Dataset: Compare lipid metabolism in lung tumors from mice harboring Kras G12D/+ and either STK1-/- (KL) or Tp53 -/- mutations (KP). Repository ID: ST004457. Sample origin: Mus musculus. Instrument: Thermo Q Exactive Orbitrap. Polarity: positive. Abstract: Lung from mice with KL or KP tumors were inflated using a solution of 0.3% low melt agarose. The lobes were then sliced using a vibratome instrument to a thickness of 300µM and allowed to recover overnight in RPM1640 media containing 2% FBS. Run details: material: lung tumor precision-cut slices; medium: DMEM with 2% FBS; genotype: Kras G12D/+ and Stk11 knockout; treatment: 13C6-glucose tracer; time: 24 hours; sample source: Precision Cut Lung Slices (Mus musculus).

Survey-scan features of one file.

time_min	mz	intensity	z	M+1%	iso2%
13.62	1026.774	1.7e6	1	65	-
13.62	802.727	1.7e6	-	-	-
13.62	799.718	1.6e6	1	73	-
13.62	864.647	1.1e6	-	-	-
13.63	598.540	6.7e6	1	33	-
13.63	620.522	6.3e6	1	46	11
13.63	596.598	5.6e6	1	47	10
13.63	590.564	5.1e6	-	-	-
13.63	684.569	4.1e6	1	55	-
13.63	594.576	3.8e6	1	30	-
13.63	805.739	3.4e6	1	57	68
13.63	803.731	2.6e6	1	61	-
13.63	891.667	2.3e6	-	-	-
13.63	705.662	2.3e6	-	-	-
13.63	633.486	1.5e6	-	-	-
13.63	636.495	1.4e6	-	-	-
13.63	596.583	1.2e6	-	-	-
13.63	712.588	1.2e6	-	-	-
13.63	756.553	1.0e6	-	-	-
13.63	1215.045	9.2e5	-	-	-
13.64	617.512	8.8e6	1	44	11
13.64	595.530	8.2e6	1	50	-
13.64	588.557	2.7e6	1	41	-
13.64	621.587	1.7e6	-	-	-
13.64	759.638	1.5e6	1	61	-
13.64	809.753	1.5e6	1	39	-
13.64	622.590	1.1e6	-	-	-
13.64	749.531	1.0e6	-	-	-
13.64	587.554	9.2e5	-	-	-
13.65	592.570	5.2e6	1	31	-
13.65	1292.220	4.6e6	1	102	50
13.65	648.555	3.2e6	1	37	32
13.65	773.654	1.8e6	1	53	-
13.65	670.537	1.1e6	-	-	-
13.65	1263.119	1.1e6	1	113	-
13.65	986.757	9.3e5	-	-	-
13.65	658.653	9.1e5	-	-	-
13.65	817.779	8.9e5	-	-	-
13.66	890.664	4.1e6	-	-	-
13.66	610.592	3.4e6	1	43	-
13.66	845.674	3.3e6	1	57	26
13.66	664.579	2.7e6	-	-	-
13.66	591.566	2.2e6	-	-	-
13.66	764.522	1.1e6	-	-	-
13.66	634.623	1.1e6	-	-	-
13.66	967.737	1.0e6	-	-	-
13.67	1076.790	2.7e6	1	84	-
13.67	645.545	2.0e6	-	-	-
13.68	1002.774	4.5e6	1	55	20
13.68	826.669	4.3e6	1	58	20
13.68	874.632	3.0e6	1	68	22
13.68	821.720	9.7e6	1	41	54
13.68	820.717	8.5e6	-	-	-
13.68	575.503	6.6e6	1	41	-
13.68	824.616	5.7e6	-	-	-
13.68	804.695	5.1e6	1	43	-
13.68	829.747	4.5e6	1	61	-
13.68	832.757	2.1e6	-	-	-
13.68	1617.382	1.7e6	-	-	-
13.68	626.536	1.1e6	-	-	-
13.68	839.638	9.5e5	1	84	-
13.68	538.519	9.0e5	-	-	-
13.69	640.624	2.9e6	1	54	-
13.69	1630.391	2.2e6	1	81	49
13.69	833.760	2.1e6	-	-	-
13.69	826.623	1.1e6	-	-	-
13.70	853.656	1.1e6	-	-	-
13.71	916.679	8.5e6	1	57	18
13.71	827.740	6.5e6	1	50	-
13.71	823.666	5.8e6	1	51	-
13.71	825.734	5.8e6	1	47	-
13.71	669.545	5.7e6	1	46	15
13.71	831.754	3.9e6	-	-	-
13.71	652.539	1.9e6	-	-	-
13.71	692.531	1.8e6	-	-	-
13.71	624.620	1.3e6	-	-	-
13.71	583.509	1.2e6	-	-	-
13.71	1296.127	1.1e6	-	-	-
13.71	880.767	1.1e6	-	-	-
13.71	1616.376	1.0e6	-	-	-
13.72	914.724	4.4e6	-	-	-
13.72	825.620	3.2e6	-	-	-
13.72	672.555	1.8e6	-	-	-
13.72	694.537	9.3e5	-	-	-
13.74	864.708	4.3e6	1	66	29
13.74	691.527	3.1e6	-	-	-
13.74	621.554	2.2e6	-	-	-
13.74	703.561	1.6e6	1	57	-
13.74	639.476	1.5e6	-	-	-
13.74	661.618	9.6e5	-	-	-
13.75	668.561	8.0e6	1	54	-
13.75	622.613	7.1e6	1	53	-
13.75	665.490	6.8e6	1	42	-
13.75	933.867	2.7e6	-	-	-
13.75	1052.789	2.0e6	1	61	33
13.75	740.523	1.9e6	1	52	-
13.75	705.568	1.9e6	-	-	-
13.75	590.587	1.9e6	1	47	-
13.75	608.598	1.8e6	-	-	-
13.75	962.757	1.6e6	1	67	-
13.75	655.603	1.1e7	1	41	12
13.75	866.664	7.1e6	-	-	-
13.75	778.692	2.9e6	-	-	-
13.75	915.727	2.5e6	-	-	-
13.76	659.611	1.3e6	-	-	-
13.76	950.800	9.4e5	-	-	-
13.77	878.760	4.2e6	1	62	-
13.78	850.632	1.1e7	1	56	18
13.78	867.668	4.0e6	-	-	-
13.78	599.503	2.2e6	-	-	-
13.78	876.683	1.6e6	1	40	-
13.78	934.870	1.1e6	-	-	-
13.78	967.715	9.9e5	-	-	-
13.78	810.683	9.3e5	-	-	-
13.79	621.545	1.9e6	-	-	-
13.79	849.682	1.6e6	-	-	-
13.79	765.614	1.2e6	-	-	-
13.79	885.811	9.3e5	-	-	-
13.80	996.802	6.1e6	1	82	33
13.80	808.622	4.1e6	1	56	19
13.80	932.864	3.8e6	-	-	-
13.80	745.632	1.3e6	-	-	-
13.80	941.743	1.0e6	-	-	-
13.81	826.632	5.9e6	1	59	20
13.81	949.796	3.8e6	-	-	-
13.81	1028.790	3.6e6	1	65	26
13.81	976.766	1.6e6	1	70	-
13.81	915.664	1.1e6	-	-	-
13.81	691.598	4.3e6	1	44	33
13.81	772.274	2.3e6	1	73	48
13.81	712.588	1.4e6	1	64	-
13.81	674.572	1.2e6	1	53	-
13.81	746.637	1.1e6	-	-	-
13.81	715.598	9.8e5	1	53	-
13.82	667.527	9.8e6	1	45	-
13.82	672.629	4.4e6	-	-	-
13.82	670.537	2.5e6	1	40	15
13.82	835.793	2.4e6	-	-	-
13.82	600.506	1.0e6	-	-	-
13.83	683.501	1.2e6	-	-	-
13.83	681.567	1.1e6	-	-	-
13.83	993.758	1.0e6	-	-	-
13.83	788.544	9.1e5	-	-	-
13.84	648.555	5.3e6	1	43	-
13.84	694.610	1.0e6	-	-	-
13.84	914.663	1.0e6	-	-	-
13.84	942.742	9.2e5	-	-	-
13.85	870.686	3.1e6	-	-	-
13.85	654.618	3.1e6	1	49	-
13.85	917.836	1.7e6	1	36	-
13.85	874.654	1.5e6	-	-	-
13.85	669.533	1.1e6	-	-	-
13.85	774.637	1.0e6	-	-	-
13.85	618.609	9.5e5	-	-	-
13.86	673.633	2.2e6	-	-	-
13.86	939.858	1.9e6	-	-	-
13.86	679.561	1.1e6	1	51	-
13.86	964.774	1.0e6	1	83	-
13.86	1028.865	9.7e5	-	-	-
13.86	900.648	9.4e5	1	58	-
13.87	630.619	7.8e6	1	49	15
13.87	951.742	3.2e6	1	71	43
13.87	653.551	3.1e6	1	61	-
13.87	641.491	2.9e6	1	47	-
13.87	910.822	1.8e6	1	56	-
13.87	961.899	1.2e6	-	-	-
13.87	622.549	9.8e5	-	-	-
13.88	834.789	3.2e6	-	-	-
13.88	894.705	2.3e6	-	-	-
13.88	568.529	2.3e6	1	43	-
13.88	565.519	2.3e6	1	50	-
13.88	675.532	1.6e6	-	-	-
13.88	731.584	1.2e6	-	-	-
13.88	915.796	9.5e5	-	-	-
13.88	806.718	9.4e5	-	-	-
13.88	643.528	5.8e6	1	44	-
13.88	758.606	2.8e6	1	58	-
13.88	933.788	1.9e6	1	80	-
13.88	600.556	1.3e6	-	-	-
13.88	676.551	1.2e6	-	-	-
13.88	886.822	1.2e6	-	-	-
13.88	902.780	1.2e6	1	81	-
13.88	894.738	1.1e6	-	-	-
13.89	938.854	2.6e6	-	-	-
13.89	656.563	2.5e6	-	-	-
13.89	659.575	2.4e6	1	41	-
13.89	871.691	2.3e6	-	-	-
13.89	738.604	1.5e6	1	64	-
13.89	523.472	1.4e6	1	37	-
13.89	624.555	1.1e6	-	-	-
13.89	741.614	9.8e5	-	-	-
13.89	882.831	9.3e5	-	-	-
13.90	657.568	4.2e6	1	43	-
13.90	893.701	3.2e6	-	-	-
13.90	916.833	2.3e6	-	-	-
13.90	899.748	1.5e6	1	55	-
13.90	813.548	1.2e6	-	-	-
13.90	855.745	1.1e6	-	-	-
13.90	856.747	1.1e6	-	-	-
13.90	524.512	1.1e6	-	-	-
